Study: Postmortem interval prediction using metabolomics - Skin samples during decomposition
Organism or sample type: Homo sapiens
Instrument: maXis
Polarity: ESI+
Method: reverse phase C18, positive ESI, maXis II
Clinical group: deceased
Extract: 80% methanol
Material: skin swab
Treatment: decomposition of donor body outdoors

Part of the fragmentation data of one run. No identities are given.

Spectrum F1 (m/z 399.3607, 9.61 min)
m/z,intensity
91.035,44.0
109.105,41.9
149.095,39.7
160.125,36.2
161.132,36.9
163.152,29.8
173.134,27.7
177.103,31.9
177.163,44.0
205.194,54.6
231.214,27.7
260.214,54.6
287.154,27.7
301.242,47.5
304.300,31.2
361.218,48.9
381.343,26.9
397.326,100.0

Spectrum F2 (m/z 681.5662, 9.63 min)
m/z,intensity
263.242,3.9
267.253,2.9
283.271,3.1
337.081,12.9
337.110,17.8
338.107,12.6
365.139,39.8
366.127,14.8
367.050,3.6
367.122,4.3
411.327,3.3
419.307,3.0
425.323,3.3
678.480,3.2
678.592,4.0
679.522,10.0
679.563,5.3
681.568,100.0

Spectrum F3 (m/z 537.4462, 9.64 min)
m/z,intensity
157.870,7.1
177.084,5.6
227.194,3.5
261.101,3.2
282.279,3.6
348.966,4.7
354.439,1.5
503.479,5.2
518.517,4.9
535.439,5.6
535.491,2.0
537.447,100.0

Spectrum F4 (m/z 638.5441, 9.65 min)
m/z,intensity
173.130,8.1
193.161,10.6
221.137,9.5
284.270,8.1
301.167,7.6
307.253,8.3
309.259,11.8
335.300,9.2
355.281,7.6
395.376,10.1
502.233,9.2
525.368,8.5
617.565,7.6
618.583,9.0
635.523,11.3
636.494,9.4
636.530,11.8
638.545,100.0

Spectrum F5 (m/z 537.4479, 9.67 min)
m/z,intensity
115.018,2.5
125.072,3.0
203.148,2.6
227.205,2.7
230.217,4.5
259.220,3.9
264.267,3.2
281.236,2.3
282.281,10.3
283.238,2.7
318.754,4.3
333.218,3.5
481.308,2.7
520.504,2.5
535.428,2.4
535.463,2.9
535.503,6.7
537.451,100.0

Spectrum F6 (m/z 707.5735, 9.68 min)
m/z,intensity
99.051,8.3
107.087,5.9
227.082,5.8
228.202,8.3
284.278,7.0
312.316,5.4
325.292,6.1
350.044,5.3
365.089,9.8
365.134,44.0
366.123,10.6
366.147,6.3
376.329,6.2
427.220,7.3
435.308,7.2
704.555,6.1
705.656,7.8
707.583,100.0

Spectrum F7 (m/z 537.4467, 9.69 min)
m/z,intensity
119.056,6.9
124.081,6.2
149.137,6.0
243.115,5.0
282.268,3.4
283.203,5.2
302.200,3.8
325.804,3.4
336.802,3.0
464.396,6.8
474.490,3.7
519.481,3.8
534.498,4.9
535.332,5.1
535.357,4.2
537.448,100.0

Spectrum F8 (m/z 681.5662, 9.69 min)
m/z,intensity
109.102,6.0
175.074,3.8
210.130,3.7
227.204,4.1
245.148,3.4
309.275,6.0
337.106,20.3
338.113,5.9
365.134,33.8
366.080,3.7
366.142,20.3
439.259,3.4
678.466,4.7
678.505,4.2
678.554,4.3
678.582,4.8
679.545,12.1
681.565,100.0

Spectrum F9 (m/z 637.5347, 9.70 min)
m/z,intensity
143.110,2.9
165.158,2.5
197.114,2.8
225.157,3.4
233.160,2.7
243.191,2.2
255.215,3.1
284.266,2.4
285.250,2.4
325.200,6.5
381.191,2.7
423.324,4.0
618.056,2.4
634.499,2.6
634.524,2.4
635.437,3.4
635.497,5.4
637.537,100.0

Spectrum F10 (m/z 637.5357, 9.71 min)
m/z,intensity
101.056,2.6
124.086,3.3
157.104,2.5
213.160,2.9
231.158,2.4
245.154,2.3
271.280,2.4
293.150,2.4
295.172,2.1
295.205,2.7
300.184,2.2
309.266,2.2
309.289,2.4
423.367,3.2
634.483,2.1
635.477,3.2
635.527,10.9
637.536,100.0

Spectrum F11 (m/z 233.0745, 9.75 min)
m/z,intensity
124.061,14.8
191.902,9.4
233.077,100.0

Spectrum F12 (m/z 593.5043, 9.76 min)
m/z,intensity
125.096,7.6
189.163,7.2
227.124,11.8
251.127,13.7
283.144,8.2
283.203,6.5
283.237,7.6
305.328,9.3
309.275,6.3
327.195,8.3
347.193,7.7
356.050,8.2
403.334,8.5
573.508,7.9
590.544,7.4
591.414,11.0
591.465,12.3
593.500,100.0

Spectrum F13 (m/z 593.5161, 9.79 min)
m/z,intensity
137.126,9.8
180.997,15.2
187.148,8.8
193.084,10.7
211.085,9.8
227.202,8.8
231.058,8.8
238.220,10.9
279.194,7.9
308.301,11.8
309.259,11.8
327.261,10.7
338.106,8.8
365.092,12.7
367.141,11.6
554.410,11.1
591.514,20.0
593.508,100.0

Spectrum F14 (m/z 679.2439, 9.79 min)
m/z,intensity
283.261,40.2
335.288,5.7
337.039,8.7
337.064,8.7
337.105,66.4
338.090,18.4
365.069,8.7
365.131,100.0
366.062,6.0
366.096,10.2
366.141,31.8
397.342,6.3
424.202,5.6
441.312,6.6
676.586,9.4
677.462,7.4
677.514,9.3
677.570,13.2

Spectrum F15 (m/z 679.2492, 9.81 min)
m/z,intensity
161.140,5.7
227.183,6.6
283.268,16.9
284.231,6.5
337.095,37.9
338.118,12.5
339.119,5.6
340.036,5.9
345.248,4.8
365.135,100.0
366.133,20.8
367.135,6.6
501.447,5.2
658.426,4.2
661.544,7.3
665.533,7.4
676.603,8.2
677.547,6.3

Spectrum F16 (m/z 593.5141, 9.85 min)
m/z,intensity
127.116,5.9
228.209,3.2
251.153,3.5
255.221,4.3
264.236,6.5
275.196,3.7
293.246,3.9
309.207,3.4
309.256,3.7
323.236,5.1
337.088,3.9
379.285,4.6
395.220,3.5
405.322,4.0
411.372,4.7
591.441,7.4
591.534,5.7
593.511,100.0

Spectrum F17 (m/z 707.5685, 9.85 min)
m/z,intensity
161.098,5.2
165.167,5.8
181.126,4.6
189.124,4.6
194.130,5.0
198.090,6.2
257.957,5.5
279.226,4.7
363.247,5.2
365.078,6.1
365.136,100.0
365.994,4.6
366.137,30.6
411.365,7.6
671.549,5.2
704.524,4.6
705.606,4.5
707.572,82.1

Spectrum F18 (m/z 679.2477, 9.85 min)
m/z,intensity
133.092,4.3
191.094,3.9
216.155,4.7
241.131,4.7
267.146,4.1
275.258,4.2
283.211,3.8
283.252,11.3
295.273,3.7
337.027,6.9
337.104,74.4
338.109,13.2
365.020,6.4
365.136,100.0
366.142,17.5
367.150,4.5
380.247,4.0
383.131,3.9

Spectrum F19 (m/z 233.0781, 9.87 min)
m/z,intensity
152.060,8.2
190.890,9.9
202.065,11.9
233.076,100.0

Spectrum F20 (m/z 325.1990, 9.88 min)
m/z,intensity
261.894,100.0
263.049,88.9
264.956,63.5
280.919,90.5
323.156,95.3

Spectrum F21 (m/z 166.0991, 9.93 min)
m/z,intensity
124.046,14.6
124.084,30.7
148.068,20.5
148.086,22.0
166.101,100.0

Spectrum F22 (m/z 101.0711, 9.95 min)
m/z,intensity
101.054,18.6
101.071,100.0
